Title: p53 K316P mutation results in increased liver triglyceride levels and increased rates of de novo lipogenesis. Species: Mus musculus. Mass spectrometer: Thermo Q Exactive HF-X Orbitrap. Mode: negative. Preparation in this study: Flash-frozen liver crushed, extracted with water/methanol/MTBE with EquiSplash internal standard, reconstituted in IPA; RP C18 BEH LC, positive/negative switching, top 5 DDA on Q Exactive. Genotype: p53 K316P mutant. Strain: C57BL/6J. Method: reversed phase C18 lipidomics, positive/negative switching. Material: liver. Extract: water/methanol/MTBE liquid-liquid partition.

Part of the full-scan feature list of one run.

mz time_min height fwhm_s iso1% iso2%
765.5235 12.44 1.2e6 7 - -
656.5770 12.46 7.9e6 7 45 36
856.6903 12.51 2.3e7 5 56 17
810.6846 12.51 2.2e7 5 53 15
846.6610 12.51 7.5e6 7 56 46
924.6766 12.51 2.2e6 5 58 -
694.6366 12.55 2.6e6 7 50 16
862.7116 12.57 2.2e6 5 - -
802.6898 12.57 1.7e6 5 - -
684.6097 12.57 1.7e6 5 63 36
265.1482 12.59 3.7e6 81 - -
293.1796 12.59 1.6e6 83 15 -
873.7090 12.62 5.6e6 7 56 16
813.6879 12.62 3.7e6 12 52 18
668.6211 12.62 3.5e6 6 44 -
658.5942 12.62 2.6e6 6 40 31
622.6154 12.62 1.9e6 6 48 -
666.6420 12.62 1.7e6 7 58 -
680.6211 12.69 1.5e7 7 49 11
634.6155 12.69 9.1e6 5 47 11
670.5925 12.69 6.4e6 5 47 37
697.6115 12.69 1.8e6 5 41 -
887.7248 12.87 1.3e6 5 60 -
794.6236 12.89 3.0e6 10 58 18
694.6367 12.94 5.0e7 7 49 12
648.6312 12.94 2.9e7 5 45 10
684.6079 12.94 1.2e7 7 47 36
711.6270 12.94 2.8e6 5 35 14
762.6237 12.94 1.6e6 5 50 -
1351.1820 12.94 1.4e6 5 102 51
1419.9349 13.01 3.8e6 7 79 -
1467.9319 13.03 5.5e6 9 88 100
1535.9210 13.03 1.3e6 11 78 -
1445.9509 13.05 2.5e7 9 90 -
1495.9667 13.07 2.1e7 7 95 -
1517.9485 13.10 5.2e6 7 87 45
696.6516 13.10 1.8e6 7 55 -
1585.9384 13.10 1.1e6 5 87 51
650.6464 13.10 1.1e6 5 - -
1433.9521 13.14 1.7e6 5 75 38
1520.9635 13.16 1.6e6 11 103 -
1498.9831 13.19 7.1e6 8 - -
1493.9479 13.19 5.0e6 5 87 -
1417.9159 13.19 1.3e6 5 80 -
1471.9609 13.21 2.6e7 12 87 -
1443.9326 13.21 1.0e7 7 97 -
1395.9336 13.21 9.4e6 7 81 39
1511.9223 13.21 1.7e6 4 - -
1421.9502 13.23 8.3e7 7 88 41
1447.9663 13.28 5.7e8 7 92 44
723.4795 13.28 9.4e6 7 83 -
1485.9168 13.28 2.7e6 13 94 -
302.2219 13.28 1.3e6 5 - -
1469.9466 13.30 2.8e7 15 90 -
302.2056 13.30 1.3e6 11 - -
1546.8832 13.30 1.2e6 8 107 67
218.7258 13.32 1.3e6 8 - -
1473.9807 13.37 7.0e7 8 96 46
1495.9627 13.37 9.5e6 10 98 -
1537.9342 13.37 2.9e6 18 85 -
1523.9908 13.39 1.4e6 10 80 47
1563.9539 13.39 1.4e6 11 101 -
1435.9664 13.41 3.7e6 7 92 48
325.1845 13.41 1.3e6 47 - -
1499.9908 13.43 5.8e6 23 82 -
736.4878 13.43 1.4e6 8 68 -
1521.9773 13.46 2.1e6 7 68 -
1445.9487 13.50 7.2e6 8 86 -
1419.9305 13.50 1.5e6 8 84 -
1513.9365 13.50 1.5e6 5 - -
1423.9670 13.52 4.1e7 8 91 41
1397.9497 13.52 7.6e6 8 80 39
1539.9511 13.55 3.5e6 13 - -
1541.9567 13.55 1.7e6 11 - -
1449.9835 13.57 2.5e8 8 88 42
1471.9637 13.57 2.8e7 12 86 -
1475.9974 13.59 4.9e7 9 95 47
1487.9356 13.59 2.4e6 12 92 64
1497.9790 13.61 8.4e6 9 89 -
1540.9565 13.61 2.8e6 13 - -
1565.9651 13.64 1.5e6 9 76 46
1502.0110 13.66 3.6e6 8 85 43
1437.9816 13.68 1.6e6 8 93 45
724.4878 13.70 4.6e6 19 82 -
737.4957 13.70 1.8e6 15 96 -
1464.0005 13.73 1.4e6 8 101 47
1451.9972 13.84 6.2e7 8 85 42
725.4951 13.84 1.2e7 7 80 -
738.5035 13.84 3.5e6 7 100 -
712.4877 13.84 2.8e6 8 90 -
1478.0120 13.86 1.9e7 8 85 42
1425.9818 13.86 1.9e7 10 88 42
1473.9787 13.86 1.3e7 10 87 -
1399.9654 13.86 3.9e6 11 82 40
1489.9482 13.86 1.2e6 10 75 56
1499.9939 13.88 4.5e6 8 85 -
1504.0263 13.88 1.9e6 10 87 39
1541.9672 13.88 1.5e6 8 79 42
727.0050 14.11 1.3e6 8 19 -
713.4957 14.13 2.7e6 8 76 -
1427.9978 14.16 5.7e6 11 87 39
1455.0164 14.16 2.9e6 11 45 15
1481.0312 14.16 1.3e6 11 59 19
1401.9821 14.18 4.0e6 8 74 39
1095.9060 14.27 1.5e6 7 73 29
1069.8907 14.31 1.4e6 5 75 27
901.7524 14.41 1.5e6 7 77 20
1123.9380 14.56 1.9e6 5 80 36
930.8518 14.59 1.8e6 8 63 23
1097.9226 14.61 3.3e6 5 69 28
904.8354 14.63 1.6e6 5 65 24
541.0860 14.72 1.7e6 435 - -
1125.9540 14.90 1.4e6 7 80 29
932.8677 14.94 2.3e6 5 70 22
1486.1667 15.16 1.6e6 7 103 56
265.1482 15.36 3.0e6 175 - -
1554.2291 15.49 2.6e6 8 122 72
325.1846 15.81 1.2e6 173 - -
1258.1267 16.40 1.2e6 7 105 45
293.1796 16.81 1.5e6 173 - -
